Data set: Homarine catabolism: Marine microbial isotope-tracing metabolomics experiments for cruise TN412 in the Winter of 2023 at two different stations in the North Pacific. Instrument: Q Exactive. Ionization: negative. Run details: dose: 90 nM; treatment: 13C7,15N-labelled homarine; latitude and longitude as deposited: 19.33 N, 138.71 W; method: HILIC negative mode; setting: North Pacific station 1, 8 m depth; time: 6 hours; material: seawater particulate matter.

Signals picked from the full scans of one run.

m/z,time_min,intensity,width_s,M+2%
419.868,24.28,1.3e5,11,-
92.013,24.28,1.0e5,5,-
132.019,24.28,9.2e4,7,-
96.044,24.28,7.4e4,7,-
123.019,24.30,5.1e5,22,-
116.024,24.30,3.0e5,7,-
154.061,24.30,2.9e5,20,-
122.024,24.30,1.4e5,7,-
149.054,24.30,1.3e5,7,-
172.062,24.30,9.1e4,7,-
92.049,24.31,1.4e5,22,-
61.001,24.33,5.5e5,15,-
143.107,24.33,1.6e5,48,-
82.974,24.33,1.2e5,6,-
189.041,24.33,1.2e5,8,-
283.906,24.34,6.5e5,14,-
378.874,24.34,3.6e5,18,-
304.902,24.34,2.6e5,8,-
727.760,24.34,2.6e5,9,-
251.421,24.34,2.3e5,9,-
193.073,24.34,2.2e5,18,-
496.835,24.34,2.2e5,10,-
96.056,24.34,1.4e5,14,-
141.001,24.34,1.4e5,10,-
108.056,24.34,1.2e5,10,-
357.386,24.36,2.6e5,18,-
417.856,24.36,1.6e5,9,-
214.081,24.36,1.3e5,12,-
313.903,24.36,1.2e5,12,-
145.051,24.37,6.7e5,35,-
114.019,24.37,5.4e5,34,-
72.992,24.37,4.9e5,28,-
110.024,24.37,4.7e5,16,-
94.029,24.37,4.6e5,21,-
337.390,24.37,4.1e5,24,-
139.050,24.37,4.0e5,15,-
84.008,24.37,4.0e5,29,-
410.368,24.37,3.9e5,20,-
133.040,24.37,3.7e5,22,-
129.030,24.37,3.6e5,24,-
72.008,24.37,3.6e5,54,-
178.061,24.37,3.3e5,23,-
101.035,24.37,3.0e5,19,-
97.003,24.37,2.9e5,12,-
179.057,24.37,2.8e5,27,-
89.013,24.37,2.6e5,13,-
126.019,24.37,2.4e5,15,-
226.054,24.37,2.3e5,12,-
115.050,24.37,2.1e5,14,-
157.051,24.37,2.1e5,19,-
71.013,24.37,2.1e5,20,-
127.014,24.37,1.9e5,11,-
117.020,24.37,1.9e5,7,-
185.971,24.37,1.8e5,9,-
162.030,24.37,1.8e5,15,-
128.034,24.37,1.6e5,17,-
191.057,24.39,2.6e5,22,-
443.853,24.39,2.4e5,9,-
205.073,24.39,2.0e5,15,-
833.729,24.39,1.6e5,10,-
139.014,24.39,1.4e5,15,-
85.040,24.40,2.5e5,13,-
87.019,24.40,1.8e5,13,-
90.009,24.42,4.2e5,34,-
187.062,24.42,3.9e5,20,-
76.003,24.42,3.7e5,39,-
115.014,24.42,2.7e5,16,-
402.372,24.42,2.7e5,8,-
397.860,24.42,2.5e5,10,-
112.039,24.42,2.4e5,21,-
101.060,24.42,2.3e5,24,-
101.023,24.42,2.1e5,41,-
159.067,24.42,2.0e5,21,-
147.067,24.42,2.0e5,19,-
182.056,24.42,2.0e5,15,-
150.030,24.43,4.9e5,37,-
94.004,24.43,3.7e5,26,-
516.831,24.43,3.6e5,16,-
463.849,24.43,2.7e5,19,-
789.738,24.43,2.7e5,6,-
569.814,24.43,2.5e5,10,-
357.885,24.43,2.4e5,24,-
328.879,24.43,2.1e5,16,-
458.859,24.43,1.9e5,18,-
147.030,24.43,1.9e5,9,-
189.078,24.45,2.1e5,18,-
124.014,24.45,1.6e5,16,-
674.776,24.47,4.8e5,8,-
337.888,24.47,2.9e5,17,-
602.803,24.47,2.1e5,10,-
199.955,24.47,2.1e5,9,-
84.019,24.48,4.1e5,45,-
177.077,24.48,1.9e5,20,-
708.768,24.48,1.9e5,8,-
515.850,24.48,1.8e5,7,-
164.046,24.49,5.5e5,23,-
111.055,24.49,4.8e5,20,-
141.030,24.49,3.8e5,24,-
133.051,24.49,3.4e5,33,-
304.404,24.49,3.0e5,16,-
135.055,24.49,2.4e5,19,-
153.030,24.49,2.2e5,25,-
177.041,24.49,1.9e5,18,-
69.016,24.49,1.8e5,19,-
67.029,24.51,3.6e5,36,-
137.046,24.51,2.5e5,18,-
124.046,24.51,1.8e5,5,-
115.039,24.51,1.6e5,63,-
473.860,24.53,4.0e5,9,-
410.867,24.53,3.1e5,20,-
155.045,24.53,2.5e5,21,-
758.752,24.54,6.6e5,26,-
549.817,24.54,3.2e5,8,-
343.897,24.54,2.9e5,10,-
485.854,24.54,2.9e5,7,-
694.807,24.54,2.9e5,13,-
496.337,24.56,4.2e5,19,-
270.929,24.56,3.9e5,27,-
803.742,24.56,3.0e5,9,-
682.124,24.59,3.6e5,6,-
745.433,24.59,2.1e5,5,-
81.045,24.60,6.6e5,47,-
171.960,24.60,3.9e5,27,-
516.332,24.60,3.6e5,37,-
602.804,24.60,3.5e5,9,-
101.988,24.60,3.4e5,28,-
112.003,24.60,2.4e5,26,-
87.019,24.60,2.4e5,9,-
123.055,24.62,4.4e5,19,-
304.902,24.62,2.2e5,12,-
873.377,24.63,6.8e5,10,-
140.046,24.63,6.4e5,38,-
277.925,24.63,5.3e5,14,-
166.061,24.63,4.8e5,16,-
138.030,24.63,4.8e5,42,-
782.075,24.63,4.6e5,20,-
788.089,24.63,3.9e5,7,-
120.019,24.63,3.6e5,34,-
154.061,24.63,3.6e5,10,-
97.003,24.63,2.8e5,17,-
668.784,24.63,2.6e5,20,-
100.039,24.63,2.6e5,45,-
135.030,24.63,2.4e5,35,-
314.917,24.63,2.4e5,8,-
146.979,24.63,2.4e5,25,-
176.046,24.63,2.2e5,10,-
123.999,24.63,2.0e5,11,-
655.289,24.65,6.6e5,24,-
689.449,24.65,5.8e5,9,-
124.051,24.65,5.7e5,41,-
750.263,24.65,4.1e5,10,-
71.982,24.65,4.1e5,33,-
162.066,24.65,3.8e5,17,-
237.932,24.65,2.7e5,12,-
817.733,24.65,2.6e5,8,-
149.035,24.65,2.0e5,27,-
480.853,24.66,5.7e5,25,-
508.836,24.66,5.4e5,29,-
704.107,24.66,4.8e5,19,-
768.083,24.66,4.6e5,13,-
803.244,24.66,3.9e5,8,-
261.918,24.66,2.5e5,15,-
245.958,24.66,2.5e5,13,-
87.008,24.66,2.5e5,39,-
87.044,24.66,2.3e5,99,-
84.027,24.66,2.2e5,43,-
547.828,24.67,6.2e5,28,-
527.330,24.67,5.8e5,5,-
738.111,24.67,5.3e5,17,-
845.725,24.67,5.1e5,16,-
145.978,24.67,4.2e5,18,-
823.411,24.67,4.1e5,7,-
323.905,24.67,3.2e5,9,-
873.713,24.67,2.3e5,7,-
402.884,24.69,6.8e5,22,-
165.973,24.69,6.3e5,21,-
817.397,24.69,6.0e5,19,-
85.003,24.69,6.0e5,39,-
897.705,24.69,5.3e5,18,-
746.754,24.69,5.0e5,14,-
790.073,24.69,3.9e5,11,-
760.091,24.69,3.2e5,18,-
124.971,24.69,3.0e5,24,-
860.380,24.69,2.9e5,8,-
349.390,24.69,2.9e5,6,-
720.768,24.69,2.4e5,10,-
640.791,24.71,3.8e5,6,-
816.082,24.71,3.5e5,6,-
213.073,24.71,2.5e5,30,-
81.990,24.71,2.2e5,17,-
845.224,24.72,6.0e5,17,-
697.441,24.72,5.9e5,5,-
719.430,24.72,5.4e5,17,-
112.039,24.72,2.6e5,10,-
684.108,24.73,6.5e5,13,-
417.895,24.73,5.3e5,9,-
702.791,24.73,5.3e5,10,-
838.392,24.73,4.6e5,10,-
739.427,24.73,3.1e5,24,-
243.919,24.73,3.1e5,9,-
